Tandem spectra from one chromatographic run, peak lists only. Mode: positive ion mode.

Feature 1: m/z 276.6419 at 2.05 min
82.0633; 48
86.0987; 73
93.0418; 60
101.0736; 75
110.0707; 999
111.0727; 104
118.0633; 82
120.0807; 129
128.0674; 59
130.0648; 113
130.0921; 50
132.0438; 60
132.0774; 49
137.0558; 48
139.0863; 46
143.1150; 73
146.0556; 96
146.0939; 52
147.0587; 75
149.0210; 83
150.0196; 59
156.0690; 47
166.0590; 56
167.0577; 50
167.0832; 78
169.1359; 71
185.0946; 61
186.0898; 80
188.0699; 228
205.0959; 64
209.1023; 93
212.1053; 48
213.0832; 46
227.1152; 112
232.0248; 46
244.1655; 74

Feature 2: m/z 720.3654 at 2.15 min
110.0716; 122
116.0695; 71
129.1028; 105
171.1113; 67
195.1144; 53
203.1200; 80
213.1199; 89
217.0844; 79
226.1169; 84
229.1523; 61
235.1186; 140
253.1278; 198
267.1129; 99
295.1069; 70
300.1345; 83
314.1685; 47
323.1678; 68
328.1647; 100
331.1587; 323
341.1766; 55
355.1588; 56
392.1588; 133
410.1971; 59
428.2126; 999
429.2164; 135
430.2202; 45
440.2441; 46
447.2066; 51
450.2330; 125
468.2378; 79
577.3090; 148
605.3007; 238
606.3055; 78
607.3093; 48
623.3096; 85
720.3672; 499

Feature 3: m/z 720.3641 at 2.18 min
110.0706; 55
126.0541; 41
129.1010; 78
195.1153; 50
207.1519; 54
213.1224; 82
226.1156; 67
229.1567; 64
234.1060; 38
235.1196; 109
244.1283; 50
253.1275; 155
254.1284; 110
267.1170; 100
295.1146; 59
314.1335; 50
323.1702; 61
328.1625; 54
331.1568; 157
337.1467; 41
341.1806; 46
351.2532; 51
392.1637; 121
428.2125; 999
429.2148; 237
430.2110; 62
440.2492; 40
450.2334; 79
468.2425; 70
577.3081; 131
578.3065; 42
605.3019; 223
606.3036; 67
623.3140; 64
658.3042; 47
720.3632; 418

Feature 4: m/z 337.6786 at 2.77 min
84.0443; 124
84.0825; 31
98.0604; 31
101.0718; 32
107.0496; 26
115.0857; 76
116.0704; 25
119.0492; 43
129.1020; 23
130.0499; 548
131.0528; 32
136.0757; 489
137.0781; 57
141.1013; 23
143.1177; 539
144.1210; 31
147.0440; 27
147.0764; 539
148.0782; 26
162.0903; 32
164.0666; 21
166.0944; 19
169.0968; 37
169.1317; 34
171.1114; 77
197.1294; 22
227.1026; 241
228.1081; 30
233.1277; 532
234.1322; 78
244.1290; 999
245.1315; 99
246.1313; 20
261.1230; 123
262.1253; 21
268.1643; 26

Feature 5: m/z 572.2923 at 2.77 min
86.0970; 47
102.0571; 38
115.0857; 45
120.0808; 140
126.0541; 34
129.1021; 75
195.1128; 40
197.1271; 138
198.1244; 67
199.0781; 32
205.0837; 40
215.1387; 711
216.0989; 86
216.1414; 71
217.0818; 72
217.1323; 295
225.1214; 93
226.1174; 182
227.1016; 33
229.1555; 37
230.1133; 38
231.0972; 999
232.0988; 106
233.1022; 44
234.1090; 51
243.1331; 315
244.1310; 134
245.1292; 173
314.1338; 39
314.1700; 44
323.1665; 39
330.1636; 102
331.1614; 239
363.1758; 32
428.2131; 400
429.2137; 53

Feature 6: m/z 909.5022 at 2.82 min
102.0544; 56
147.0752; 40
155.0822; 34
169.1336; 33
181.0956; 37
183.1114; 46
201.1229; 26
209.0917; 84
215.1394; 669
216.1412; 56
226.1192; 48
227.1033; 30
229.1178; 201
229.1530; 39
230.1202; 26
244.1290; 999
245.1308; 114
247.1286; 115
268.1646; 73
272.1595; 148
273.1624; 27
286.1726; 23
338.1327; 69
339.1345; 23
339.2389; 29
357.2137; 44
379.1978; 41
383.2313; 25
385.2433; 477
386.2472; 83
409.2067; 40
437.2013; 35
455.2130; 176
456.2157; 39
525.2653; 245
526.2698; 65

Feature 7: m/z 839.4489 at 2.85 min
101.0695; 64
155.0811; 77
169.1350; 67
215.1388; 829
216.1417; 113
226.1178; 65
227.1023; 214
229.1181; 119
229.1547; 244
241.0827; 77
242.1494; 114
244.1273; 156
247.1291; 67
268.1665; 77
272.1583; 275
314.1679; 82
339.2020; 75
344.1807; 999
345.1842; 232
357.2113; 102
369.1398; 105
385.2439; 592
386.2463; 176
483.1798; 92
484.1702; 63
486.2508; 73
501.1895; 62
585.3234; 358
586.3289; 127
611.2430; 171
612.2316; 64
629.2376; 85
740.2837; 137
741.2726; 138
836.3391; 93
837.3397; 67

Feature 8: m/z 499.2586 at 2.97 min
110.0707; 311
129.1020; 43
155.0916; 124
156.0774; 46
181.0978; 156
183.1469; 70
191.0814; 277
195.1120; 69
199.1083; 98
209.0923; 115
211.1452; 45
217.1186; 999
218.1221; 121
249.0957; 55
266.1238; 223
267.1272; 43
272.1402; 55
296.1596; 56
300.1464; 76
302.1610; 79
314.1699; 438
315.1736; 70
318.1575; 112
319.1562; 38
328.6808; 69
345.1684; 52
346.1511; 519
347.1537; 117
363.1774; 417
364.1788; 116
446.2132; 325
447.2174; 85
456.1981; 74
474.2079; 843
475.2113; 214
476.2172; 68

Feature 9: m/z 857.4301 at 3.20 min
155.0813; 95
186.1227; 44
215.1374; 31
229.1549; 40
230.1140; 53
243.1348; 43
244.1318; 39
247.1291; 49
256.1310; 70
284.1245; 628
285.1292; 112
300.1521; 32
301.1527; 41
314.1721; 70
369.2131; 201
370.2169; 59
383.1922; 39
397.2084; 520
398.2104; 102
399.2163; 43
468.2803; 62
469.2785; 29
496.2758; 286
497.2794; 69
498.2200; 64
553.3393; 77
583.3070; 31
610.3203; 45
611.3036; 136
625.3176; 38
643.3298; 999
644.3329; 368
645.3328; 83
709.3935; 37
710.3727; 83
857.4282; 178

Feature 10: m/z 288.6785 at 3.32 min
83.0611; 22
86.0975; 19
93.0450; 35
95.0607; 54
107.0594; 23
110.0715; 999
111.0741; 68
116.0710; 230
117.0735; 22
122.0723; 13
123.0560; 12
138.0658; 39
139.0712; 11
149.1067; 12
155.0918; 27
158.0613; 11
166.0609; 16
178.1342; 475
179.1371; 52
181.1102; 17
206.1284; 64
207.1323; 10
218.1258; 10
221.1502; 11
222.1560; 11
223.1553; 389
224.1568; 64
233.1393; 13
234.1253; 23
251.1499; 172
252.1509; 30

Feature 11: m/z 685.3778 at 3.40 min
86.0976; 158
120.0800; 141
169.1348; 116
183.1500; 210
197.1271; 158
211.1457; 131
212.1463; 157
213.1221; 142
215.1420; 425
217.1240; 250
226.1181; 128
227.1073; 127
229.1545; 745
230.1137; 264
230.1624; 121
231.0973; 707
232.0994; 141
243.1351; 999
244.1335; 463
245.1275; 191
263.1425; 133
314.1707; 231
326.2074; 574
327.2110; 198
341.1830; 338
356.2196; 682
357.1750; 131
357.2236; 160
360.1925; 127
392.1806; 165
428.2119; 162
440.2540; 116
455.2496; 154
455.2855; 180
489.2372; 739
490.2402; 197

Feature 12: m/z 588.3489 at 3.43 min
116.0717; 279
122.0705; 252
129.1015; 99
169.1321; 124
183.1498; 882
184.1514; 116
185.1651; 130
197.1286; 112
199.1091; 220
211.1448; 950
212.1025; 103
213.0877; 198
217.1281; 119
227.1051; 219
229.1178; 124
229.1542; 292
230.1180; 109
231.0976; 222
235.1542; 497
236.1584; 111
237.1228; 126
263.1497; 999
264.1500; 213
279.1350; 99
281.1158; 134
326.2077; 405
344.1819; 193
350.2040; 165
360.1992; 164
377.1797; 285
378.1671; 290
439.2918; 98
445.2914; 139
473.2899; 288
477.1951; 197
588.3493; 191

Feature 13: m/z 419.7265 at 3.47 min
120.0813; 118
127.0869; 212
133.0610; 102
138.1277; 62
155.0817; 999
156.0846; 86
172.1124; 33
183.1491; 588
184.1526; 79
188.1425; 34
195.1136; 30
213.0872; 351
214.0901; 39
217.1336; 591
218.1360; 87
224.1395; 45
229.1379; 40
230.1136; 887
231.1149; 98
240.1701; 196
241.1739; 31
245.1287; 327
246.1306; 64
252.1346; 270
253.1373; 48
257.1262; 50
285.1948; 46
302.1497; 69
314.1846; 31
337.2234; 453
338.2257; 77
342.1799; 42
365.2171; 132
371.2055; 47
399.2025; 182
400.2052; 50

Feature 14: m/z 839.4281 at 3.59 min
155.0810; 204
183.1492; 218
211.1443; 46
217.1320; 135
229.1550; 42
230.1128; 104
231.0972; 337
240.1703; 53
245.1282; 249
246.1304; 48
252.1347; 234
253.1366; 51
284.1231; 80
326.2071; 58
337.2228; 830
338.2251; 216
342.1816; 51
365.2177; 945
366.2204; 179
397.2060; 46
399.2020; 104
441.2359; 60
462.2675; 47
496.2645; 47
512.2847; 50
577.2984; 42
581.3436; 96
594.3226; 271
595.3092; 999
596.3100; 332
597.3112; 53
609.3387; 333
610.3376; 100
643.3268; 52
742.3730; 91
839.4310; 924

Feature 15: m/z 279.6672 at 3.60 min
86.0989; 81
91.0533; 65
98.0614; 97
99.0642; 77
103.0532; 343
104.0580; 90
107.0507; 71
117.1060; 60
120.0806; 999
121.0839; 128
126.0546; 116
143.1586; 60
149.0217; 103
149.1107; 64
153.1341; 65
164.0872; 70
166.0883; 157
167.1206; 78
168.0821; 70
169.1318; 67
171.1476; 537
172.1523; 59
180.0994; 127
182.0849; 59
182.1178; 277
183.1199; 99
194.1301; 68
195.1155; 96
197.1297; 75
199.1451; 172
200.1421; 99
201.1268; 85
204.1176; 57
231.1106; 88
263.1388; 171
264.1398; 83

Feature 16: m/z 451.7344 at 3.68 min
86.0968; 58
103.0535; 44
120.0809; 999
121.0834; 90
162.0913; 42
167.0810; 169
183.1482; 54
184.1070; 88
189.1031; 30
195.0768; 62
195.1499; 27
201.1227; 122
203.0657; 34
207.1120; 104
211.1773; 33
212.1023; 165
215.1379; 28
217.0976; 122
217.1325; 60
218.0997; 25
229.1543; 495
230.1579; 69
235.1091; 66
239.1385; 27
264.1338; 27
287.1039; 29
288.1544; 25
309.1435; 124
310.1493; 26
326.1700; 32
332.1241; 169
333.1257; 41
350.1348; 222
351.1356; 52
435.2225; 54
447.1854; 53

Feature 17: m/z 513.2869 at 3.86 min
86.0953; 42
120.0811; 296
121.0853; 52
126.0548; 132
148.0598; 57
167.1177; 71
171.1491; 346
172.1519; 43
181.0966; 88
195.1132; 198
199.1432; 87
209.0932; 127
214.1387; 53
215.1376; 46
217.1331; 328
218.1339; 42
227.1033; 82
229.1514; 68
233.1643; 54
245.1155; 999
246.1203; 143
314.1862; 41
342.1801; 466
343.1844; 92
355.1618; 46
358.2128; 98
375.2382; 55
389.2172; 40
427.2701; 177
428.2698; 56
429.2822; 39
455.2637; 328
456.2687; 95
472.2895; 187
473.2928; 44
486.2705; 63

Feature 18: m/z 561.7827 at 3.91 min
86.0956; 41
110.0711; 47
120.0805; 101
129.1023; 41
136.0760; 999
137.0783; 66
155.0815; 102
167.1192; 43
183.1491; 84
184.1210; 40
197.1295; 55
199.0797; 44
213.0853; 92
217.1325; 531
218.1377; 46
229.1529; 81
230.1128; 380
235.1429; 357
236.1443; 106
240.1684; 41
244.1314; 60
245.1248; 99
252.1365; 57
263.1379; 316
264.1412; 94
337.2218; 105
359.2077; 69
360.1882; 200
361.1913; 218
362.1936; 40
365.2158; 77
387.1893; 59
430.7098; 68
502.2643; 68
512.2485; 48
527.2908; 128

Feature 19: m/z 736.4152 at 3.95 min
116.0695; 222
120.0816; 95
132.0817; 88
136.0762; 158
147.0769; 89
183.1482; 196
185.1644; 161
195.1126; 95
200.1396; 158
201.1383; 205
211.1456; 189
213.1225; 999
213.1579; 336
214.1263; 263
214.1609; 89
215.1342; 89
217.1317; 501
229.1511; 287
230.1119; 132
233.1261; 112
244.1302; 136
245.1276; 646
257.1275; 134
258.1238; 105
261.1234; 132
263.1386; 187
326.2056; 199
360.1907; 553
361.1926; 133
380.1928; 91
408.1916; 127
411.2021; 133
523.2560; 280
593.3468; 122
638.3472; 100
736.4056; 139

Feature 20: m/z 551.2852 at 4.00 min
86.0978; 26
98.0605; 14
116.0696; 16
120.0794; 15
126.0530; 17
136.0753; 88
155.0815; 68
183.1492; 373
184.1510; 45
211.1437; 484
212.1461; 66
213.0873; 16
217.1331; 65
218.1347; 14
229.1550; 999
230.1131; 35
230.1564; 129
231.0963; 182
232.0999; 30
235.1432; 47
240.1712; 20
245.1285; 36
252.1340; 44
255.1709; 14
263.1394; 33
296.2314; 15
306.2177; 41
324.2278; 71
325.2302; 19
337.2220; 81
338.2247; 18
342.2386; 53
365.2180; 33
399.2005; 25
421.2804; 34
439.2906; 37

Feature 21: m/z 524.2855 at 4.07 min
116.0703; 140
120.0813; 74
129.1012; 95
130.0649; 152
136.0767; 78
155.0603; 284
156.0669; 95
169.0765; 580
169.1320; 155
170.0809; 147
181.0962; 439
182.0966; 91
197.0702; 156
215.1385; 802
225.1371; 552
226.1430; 176
227.1470; 88
229.1553; 89
250.1556; 112
255.1337; 136
266.1273; 260
266.1603; 70
267.1404; 101
278.1502; 86
282.1606; 826
283.1608; 129
294.1221; 77
310.1541; 999
311.1562; 169
326.2041; 68
395.2264; 375
396.2314; 163
411.2000; 497
412.2022; 67
430.1781; 90
524.2824; 141

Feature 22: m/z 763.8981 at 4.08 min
115.0874; 66
130.0497; 48
136.0748; 44
147.0763; 245
155.0834; 88
183.1480; 168
197.1266; 45
211.1411; 92
212.0961; 44
215.1374; 47
217.1330; 84
226.1209; 53
227.1027; 90
229.1572; 86
230.1127; 91
230.1565; 38
235.1453; 75
244.1291; 999
245.1303; 221
252.1327; 43
263.1406; 123
274.0896; 44
308.1947; 42
326.2061; 146
337.2208; 96
338.2203; 51
357.2127; 51
360.1907; 126
361.1918; 57
365.2145; 130
366.2191; 45
367.1940; 44
399.1982; 38
609.3351; 49
656.3246; 136
657.3176; 41

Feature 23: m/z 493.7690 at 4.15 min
116.0707; 882
117.0743; 108
120.0813; 166
127.0860; 137
129.1018; 103
130.0646; 112
136.0759; 999
137.0780; 107
155.0808; 724
183.1479; 607
217.1337; 682
218.1346; 102
229.1530; 104
233.1306; 93
235.1431; 474
236.1471; 117
240.1696; 167
241.1730; 102
245.1261; 500
246.1339; 117
247.1411; 98
252.1316; 426
253.1321; 100
255.1132; 116
257.1249; 103
263.1399; 278
264.1389; 116
269.1628; 97
337.2211; 560
338.2281; 122
365.2176; 290
371.2069; 116
383.2231; 98
399.2018; 297
400.2016; 146
480.2757; 100

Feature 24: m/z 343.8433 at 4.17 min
83.0623; 157
84.0834; 206
91.0522; 114
101.1044; 111
103.0523; 107
110.0704; 999
111.0719; 170
120.0814; 390
122.0681; 127
122.0989; 106
129.1003; 349
130.0545; 130
130.0857; 259
144.0402; 120
147.1152; 176
151.0887; 113
159.0898; 123
167.0818; 171
167.1116; 156
175.1001; 146
181.1005; 95
196.1075; 109
214.0923; 117
217.1283; 99
236.1382; 110
240.1299; 167
244.1625; 158
266.1624; 126
268.1255; 95
270.0966; 169
274.1564; 130
300.1705; 103
324.1702; 95
339.1837; 108
342.1592; 100
342.1853; 150

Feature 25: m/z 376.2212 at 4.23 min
91.0534; 90
103.0504; 49
106.0651; 178
114.1011; 41
115.0492; 58
118.0640; 202
119.0689; 53
120.0526; 52
120.0787; 101
129.1021; 71
130.0612; 49
132.0809; 57
145.0979; 70
158.0762; 50
160.1063; 76
167.0829; 48
174.1275; 999
175.1303; 77
180.0815; 51
181.0796; 45
203.1513; 44
210.1170; 41
211.1436; 43
216.1266; 50
217.1323; 209
218.1329; 96
220.1339; 46
231.1486; 189
232.1562; 92
237.1716; 90
253.1260; 45
259.1419; 113
263.1379; 395
264.1417; 114
290.1410; 75
330.1378; 50

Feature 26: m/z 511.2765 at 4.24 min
93.0451; 270
96.0798; 412
110.0699; 306
116.0708; 727
126.0542; 221
127.0888; 205
136.0759; 401
155.0809; 236
157.0992; 323
183.1509; 843
196.0770; 216
197.1055; 230
209.1328; 196
211.1436; 261
217.1348; 219
229.1560; 457
239.1443; 366
247.1534; 219
254.1496; 691
266.0886; 241
281.1445; 328
282.1436; 999
283.1284; 899
284.1261; 348
314.1912; 203
322.1510; 221
326.2057; 198
336.1930; 201
346.2233; 227
354.1611; 274
365.2102; 207
366.2035; 210
368.2059; 299
405.1765; 212
441.2208; 254
462.2435; 201

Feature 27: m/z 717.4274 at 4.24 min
86.0983; 148
110.0714; 209
116.0687; 181
136.0768; 144
138.0670; 118
143.1162; 109
164.0432; 124
166.0609; 286
167.0641; 112
183.1489; 242
184.0753; 117
211.1440; 390
229.1553; 999
230.1146; 243
230.1552; 196
244.1301; 344
245.1232; 111
249.1311; 165
261.1324; 124
277.1240; 161
277.1652; 223
279.1453; 319
280.1403; 132
283.0831; 111
326.2038; 157
342.1750; 164
360.1908; 182
363.1664; 108
374.1731; 110
376.1955; 176
439.2932; 161
487.2667; 255
489.2804; 239
702.3296; 104
715.4251; 129
717.4329; 163

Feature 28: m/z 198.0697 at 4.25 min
85.0379; 51
98.0587; 57
110.0675; 70
114.0467; 55
124.1096; 72
127.0552; 49
128.0475; 82
129.0563; 92
130.0649; 210
138.0492; 82
138.9639; 52
141.0578; 52
144.0498; 50
153.0343; 52
153.0615; 95
154.0653; 450
154.0977; 57
155.0699; 124
156.0777; 70
161.0547; 54
164.0496; 57
165.0608; 55
169.0768; 133
170.0833; 122
171.0899; 56
173.0296; 145
173.0331; 94
179.0628; 83
180.0721; 171
181.0751; 999
181.1053; 55
181.8007; 52
182.0818; 665
183.0883; 75
186.0341; 170
187.0418; 49

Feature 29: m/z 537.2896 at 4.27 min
84.0765; 165
120.0795; 447
124.0860; 158
126.0589; 176
155.0813; 185
162.0920; 224
164.1060; 235
166.0591; 176
183.1457; 174
190.1192; 194
195.1144; 237
197.1612; 203
199.1058; 222
209.0888; 161
214.1266; 181
215.0788; 170
215.1380; 314
217.1283; 158
226.1587; 160
227.1066; 300
229.1541; 999
239.2093; 257
244.1259; 269
249.1307; 206
266.0982; 201
277.0946; 221
279.1319; 188
285.1161; 163
286.1644; 160
326.2070; 769
355.0744; 195
360.1970; 318
373.1526; 160
395.2015; 190
504.1896; 190
514.2628; 163

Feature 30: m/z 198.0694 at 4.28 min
95.0629; 83
98.0599; 90
110.0720; 73
112.9341; 67
113.0367; 67
118.0607; 59
127.0887; 66
129.0573; 92
130.0660; 120
139.9685; 60
140.0485; 67
141.0575; 93
153.0575; 102
154.0674; 507
155.0702; 219
156.0639; 65
156.0890; 90
157.0861; 109
164.0578; 75
166.0674; 74
168.0665; 78
169.0743; 304
170.0831; 227
171.0145; 63
171.0898; 60
173.0319; 162
173.0585; 67
179.0585; 98
181.0754; 999
181.1500; 87
182.0824; 966
183.0844; 142
186.0378; 153
186.0762; 67
186.1494; 64
198.0688; 109

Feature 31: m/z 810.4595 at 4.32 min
126.0517; 25
166.0877; 23
167.1149; 23
169.1320; 35
183.1491; 21
195.1137; 45
197.1292; 65
200.1393; 89
211.1430; 18
213.1266; 24
228.1334; 48
229.1523; 49
230.1183; 31
263.1386; 422
264.1411; 93
265.1445; 21
296.1960; 19
308.1971; 49
309.2032; 23
325.1861; 22
326.2091; 20
360.1912; 999
361.1924; 229
362.1958; 55
409.2463; 23
417.7441; 19
426.2664; 18
459.2519; 49
460.2570; 20
537.2985; 23
620.3384; 22
624.3739; 18
638.3491; 85
639.3571; 28
735.4092; 23
807.4223; 18

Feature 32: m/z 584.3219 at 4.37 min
110.0715; 52
116.0692; 100
129.1006; 62
165.0471; 49
173.1253; 51
183.1495; 376
184.1543; 58
195.1127; 56
197.1626; 139
200.1427; 47
201.1189; 46
211.1430; 409
212.1450; 155
215.1380; 45
216.1239; 70
225.1584; 54
229.0987; 46
229.1537; 105
231.1240; 999
232.1279; 146
259.1191; 247
260.1205; 58
263.1373; 375
264.1376; 61
285.1563; 58
286.1265; 49
296.1123; 73
312.1672; 49
326.2057; 248
327.2073; 83
356.1701; 80
357.1845; 47
360.1905; 400
361.1928; 137
362.1924; 47
558.0092; 127

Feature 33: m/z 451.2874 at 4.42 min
110.0714; 306
120.0781; 170
124.0382; 197
129.0661; 199
144.0784; 166
159.0918; 238
169.0617; 221
169.1332; 169
170.0463; 206
183.1107; 265
187.0709; 207
191.1470; 288
198.0814; 178
201.1203; 310
204.1006; 214
205.0678; 166
216.0994; 210
235.1251; 168
235.2187; 178
239.2065; 216
245.0779; 218
252.0979; 183
254.2555; 170
256.2369; 999
257.2388; 206
263.2101; 314
266.1284; 324
270.1575; 196
271.1600; 237
276.1291; 196
280.2397; 199
288.1137; 180
297.2640; 401
381.2827; 661
382.2877; 218
426.3493; 180

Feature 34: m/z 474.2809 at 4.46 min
127.1233; 40
136.0757; 503
137.0764; 40
138.0917; 35
155.1194; 41
168.1440; 35
177.1482; 50
182.1394; 36
187.0713; 48
191.1467; 73
192.0996; 40
197.1284; 130
216.1000; 32
227.1849; 43
235.1445; 94
235.2148; 30
237.1224; 40
247.1062; 39
254.2577; 102
256.2378; 999
257.2393; 166
258.2419; 33
263.1380; 36
263.2110; 36
265.1159; 39
280.2379; 66
297.2639; 64
298.2469; 31
315.2717; 30
363.2745; 77
380.2983; 33
381.2849; 373
382.2857; 90
452.3592; 87
453.3590; 34
470.3672; 70

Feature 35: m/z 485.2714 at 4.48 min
136.0756; 128
137.0777; 32
155.1174; 24
197.1275; 27
200.1019; 21
214.2153; 18
226.0812; 19
227.1821; 24
239.2120; 21
241.1790; 20
254.2590; 38
256.2379; 999
257.2407; 259
258.2431; 50
263.1374; 19
263.2121; 19
280.2375; 26
369.7258; 22
381.2841; 96
382.2857; 34
383.2888; 38
392.7335; 22
405.2475; 41
440.7493; 18
441.2439; 52
441.7422; 24
449.7527; 54
450.2499; 27
450.7522; 26
452.3565; 27
470.3700; 20
476.2628; 29
476.7707; 26
480.3559; 18
483.2220; 19
485.2707; 244

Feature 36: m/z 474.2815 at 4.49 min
119.0495; 31
136.0754; 500
137.0790; 41
138.0898; 27
155.1175; 45
168.1431; 73
170.0446; 35
177.1484; 44
187.0701; 32
191.1459; 71
192.1011; 49
197.1277; 109
204.0976; 29
216.0964; 32
227.1831; 27
235.1429; 55
237.1225; 39
239.2131; 29
254.2580; 113
255.2591; 31
256.2378; 999
257.2401; 161
263.1378; 28
263.2101; 41
280.2383; 63
288.1184; 29
297.2628; 49
298.2489; 33
363.2746; 93
364.2736; 39
381.2847; 391
382.2867; 98
399.2966; 33
452.3575; 70
453.3618; 27
470.3676; 70

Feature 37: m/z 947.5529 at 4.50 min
187.0677; 7
204.0963; 10
213.1205; 7
225.1228; 29
229.1582; 7
230.1167; 16
230.1528; 14
244.1261; 8
256.2372; 297
257.2399; 56
264.1355; 7
270.1003; 8
305.1418; 10
326.2069; 14
327.2195; 8
364.2639; 8
381.2836; 8
388.1809; 12
440.2434; 7
463.3295; 15
468.2050; 11
489.2260; 10
490.2244; 8
567.2762; 12
603.2656; 8
605.2942; 8
692.3232; 37
693.3306; 19
860.5108; 7
903.5250; 8
905.5302; 7
929.5439; 33
930.5472; 22
930.6666; 7
931.5262; 15
947.5541; 999

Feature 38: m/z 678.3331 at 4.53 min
86.0955; 33
116.0708; 93
120.0807; 34
183.1490; 663
184.1518; 87
185.1541; 27
188.0712; 28
205.0961; 51
211.1428; 639
212.1452; 93
217.1260; 31
229.1544; 150
240.0496; 123
244.1329; 24
258.0624; 195
324.2303; 40
325.1399; 999
325.2276; 23
326.1422; 214
326.2051; 257
327.2082; 87
352.1597; 110
353.1343; 490
354.1371; 104
355.1415; 33
358.2116; 29
443.3030; 34
450.1886; 151
451.1881; 26
471.2935; 51
472.3003; 25
562.2950; 33
563.2690; 60
564.2742; 38
675.3865; 66
676.3882; 37

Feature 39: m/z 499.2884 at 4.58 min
86.0954; 14
136.0748; 90
169.1337; 16
200.1037; 16
211.1428; 17
214.2134; 23
239.2111; 17
240.0923; 15
247.1068; 22
249.1587; 14
254.2564; 21
256.2381; 999
257.2408; 176
258.2435; 25
349.2199; 26
368.7371; 18
376.7368; 17
381.2856; 85
382.2853; 27
390.7355; 17
391.2351; 16
399.7387; 33
400.2417; 16
441.2622; 18
441.7568; 22
442.1967; 18
454.7634; 32
455.2612; 28
463.7670; 100
464.2715; 65
464.7745; 19
466.3742; 21
477.2777; 19
490.2807; 40
490.7868; 22
499.2874; 369

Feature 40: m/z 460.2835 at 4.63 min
155.1183; 19
191.1458; 18
197.1269; 29
200.1022; 21
201.0868; 19
214.2167; 21
239.2109; 18
240.0956; 17
254.2579; 33
256.2382; 999
257.2408; 181
258.2430; 18
280.1425; 23
297.2661; 18
329.7268; 19
337.7318; 16
351.7324; 21
360.7322; 31
361.2390; 23
375.2003; 16
381.2853; 70
401.7632; 17
402.2557; 24
402.7558; 28
403.2350; 24
415.7562; 30
416.2629; 26
419.2247; 21
421.2014; 21
424.7637; 104
425.2645; 44
438.2684; 21
451.2772; 25
451.7744; 19
452.3586; 16
460.2820; 276

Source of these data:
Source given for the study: environmental samples
Acquired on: maXis
Preparation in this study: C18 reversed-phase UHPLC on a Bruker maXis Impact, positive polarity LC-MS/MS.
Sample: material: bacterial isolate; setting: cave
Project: Cave Bacteria Metabolic Profiling
